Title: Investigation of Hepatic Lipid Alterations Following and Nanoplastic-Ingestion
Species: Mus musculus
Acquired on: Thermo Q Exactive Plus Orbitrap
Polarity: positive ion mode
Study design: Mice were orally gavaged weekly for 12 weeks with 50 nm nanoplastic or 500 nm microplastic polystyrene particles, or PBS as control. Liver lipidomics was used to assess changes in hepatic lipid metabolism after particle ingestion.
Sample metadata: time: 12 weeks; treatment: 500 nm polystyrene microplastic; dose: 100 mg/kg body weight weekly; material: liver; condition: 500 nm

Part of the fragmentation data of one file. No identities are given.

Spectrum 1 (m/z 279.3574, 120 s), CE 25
SMALL (below 15%): 57.0707,167.0338,205.0858 | LARGE (above 50% of base peak): 149.0233

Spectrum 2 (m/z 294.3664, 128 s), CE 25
SMALL (below 15%): 149.0234,165.0546,175.1118,179.1066,238.1435 | MEDIUM (15-50%): 57.0708,161.0961,203.1065,277.1797 | LARGE (above 50% of base peak): 221.1171

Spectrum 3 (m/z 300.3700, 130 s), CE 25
SMALL (below 15%): 107.0706,195.1226,239.1487,282.2789 | MEDIUM (15-50%): 133.0860,177.1121 | LARGE (above 50% of base peak): 89.0603,283.1750

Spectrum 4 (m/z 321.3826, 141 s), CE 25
LARGE (above 50% of base peak): 57.0707,95.0861,102.9852,120.9956,135.0110

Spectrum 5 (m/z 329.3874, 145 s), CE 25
SMALL (below 15%): 57.0707,71.0862,73.0291,161.0266 | MEDIUM (15-50%): 89.0061,115.0214 | LARGE (above 50% of base peak): 55.0187,143.0161

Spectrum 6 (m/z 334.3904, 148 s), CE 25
LARGE (above 50% of base peak): 71.0863,85.1018,89.0602,95.0860,109.1015,181.0496,244.1329,288.2405,299.1488,317.1591

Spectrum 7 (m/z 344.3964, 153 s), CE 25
SMALL (below 15%): 177.1121,221.1382,239.1486,283.1749 | MEDIUM (15-50%): 133.0860 | LARGE (above 50% of base peak): 89.0602,327.2010

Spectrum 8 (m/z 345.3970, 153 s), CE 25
SMALL (below 15%): 107.0706,177.1121,178.1154,284.1780,327.2013 | MEDIUM (15-50%): 89.0602,90.0636,133.0859,134.0893 | LARGE (above 50% of base peak): 328.2044

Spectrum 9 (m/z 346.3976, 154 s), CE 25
SMALL (below 15%): 71.9793,90.0636,91.0645,134.0893,135.0901,177.1120,179.9936 | MEDIUM (15-50%): 89.0603,133.0860 | LARGE (above 50% of base peak): 329.2061

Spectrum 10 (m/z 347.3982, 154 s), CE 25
SMALL (below 15%): 57.0708,73.0292,115.0215,161.0266,179.0372,179.9935 | MEDIUM (15-50%): 55.0187,329.2142 | LARGE (above 50% of base peak): 89.0061,143.0161

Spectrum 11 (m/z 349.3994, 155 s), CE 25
MEDIUM (15-50%): 55.0187,57.0707,71.9669,85.1018,89.0603,133.0648,314.2768,331.2101 | LARGE (above 50% of base peak): 91.0019,145.0119

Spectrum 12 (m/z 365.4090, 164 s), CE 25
LARGE (above 50% of base peak): 365.1569

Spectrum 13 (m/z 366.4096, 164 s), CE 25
MEDIUM (15-50%): 89.0603,349.2944 | LARGE (above 50% of base peak): 71.8986,133.0648,199.1329

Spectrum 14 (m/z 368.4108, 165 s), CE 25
MEDIUM (15-50%): 57.0707,89.0603 | LARGE (above 50% of base peak): 60.0816

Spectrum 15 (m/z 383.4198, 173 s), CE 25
SMALL (below 15%): 163.0754,207.0652,209.0809,235.0601,309.1332,341.2364 | MEDIUM (15-50%): 57.0708,181.0496,253.0705 | LARGE (above 50% of base peak): 327.0780

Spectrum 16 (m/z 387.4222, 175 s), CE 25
SMALL (below 15%): 85.0290,119.0494,121.0650,175.0155,267.1226,331.1303 | LARGE (above 50% of base peak): 105.0703

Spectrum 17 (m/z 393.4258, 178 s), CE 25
LARGE (above 50% of base peak): 57.0707,71.0863,83.0861,89.0603,95.0861,109.1016,155.0103,313.2047

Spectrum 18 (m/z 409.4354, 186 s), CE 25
LARGE (above 50% of base peak): 409.1831

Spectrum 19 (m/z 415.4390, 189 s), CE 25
SMALL (below 15%): 89.0602,133.0859,135.0804 | LARGE (above 50% of base peak): 119.0857

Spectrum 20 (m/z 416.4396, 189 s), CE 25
SMALL (below 15%): 89.0602,133.0859,135.0804,136.0838 | LARGE (above 50% of base peak): 119.0857,120.0890

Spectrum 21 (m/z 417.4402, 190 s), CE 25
SMALL (below 15%): 89.0602,133.0860,135.0804,136.0838,361.1923 | MEDIUM (15-50%): 121.0924 | LARGE (above 50% of base peak): 119.0857,120.0891

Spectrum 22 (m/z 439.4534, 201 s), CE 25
MEDIUM (15-50%): 161.0596,163.0752,181.0494,207.0650,209.0806,235.0598,309.1329 | LARGE (above 50% of base peak): 253.0703,327.0776,383.1401

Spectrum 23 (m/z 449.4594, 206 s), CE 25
LARGE (above 50% of base peak): 57.0707,59.0612,71.0863,85.1017,87.0447,89.0602,91.0579,95.0861,167.0555,363.0219

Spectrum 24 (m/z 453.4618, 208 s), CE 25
MEDIUM (15-50%): 453.1674 | LARGE (above 50% of base peak): 453.2092

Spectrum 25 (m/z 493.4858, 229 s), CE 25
MEDIUM (15-50%): 69.0706,81.0706,87.0446,95.0861,185.1173,363.1719,420.2380 | LARGE (above 50% of base peak): 89.0603,364.1750,476.3002

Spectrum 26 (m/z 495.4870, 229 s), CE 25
SMALL (below 15%): 71.0863,89.0603,95.0860,104.1074,109.1015,184.0733 | MEDIUM (15-50%): 57.0708 | LARGE (above 50% of base peak): 327.0778,383.1403,439.2030

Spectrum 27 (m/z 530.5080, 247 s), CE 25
SMALL (below 15%): 235.0599 | MEDIUM (15-50%): 163.0753,181.0494,199.1327,207.0651,209.0807,309.1329,513.3420 | LARGE (above 50% of base peak): 253.0704,439.2687

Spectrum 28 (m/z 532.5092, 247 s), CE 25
SMALL (below 15%): 57.0707,73.0291,161.0266,347.2247 | MEDIUM (15-50%): 55.0187,89.0061,115.0215,329.2141 | LARGE (above 50% of base peak): 143.0161,515.4127

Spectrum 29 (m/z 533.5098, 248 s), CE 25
SMALL (below 15%): 56.0220,161.0266,329.2141,330.2175 | MEDIUM (15-50%): 55.0187,89.0061,115.0215,144.0194 | LARGE (above 50% of base peak): 143.0161,516.4160

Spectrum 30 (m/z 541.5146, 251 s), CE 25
MEDIUM (15-50%): 71.0863,87.0446,133.0860,285.2210 | LARGE (above 50% of base peak): 89.0603,95.0496,215.1277,267.2105
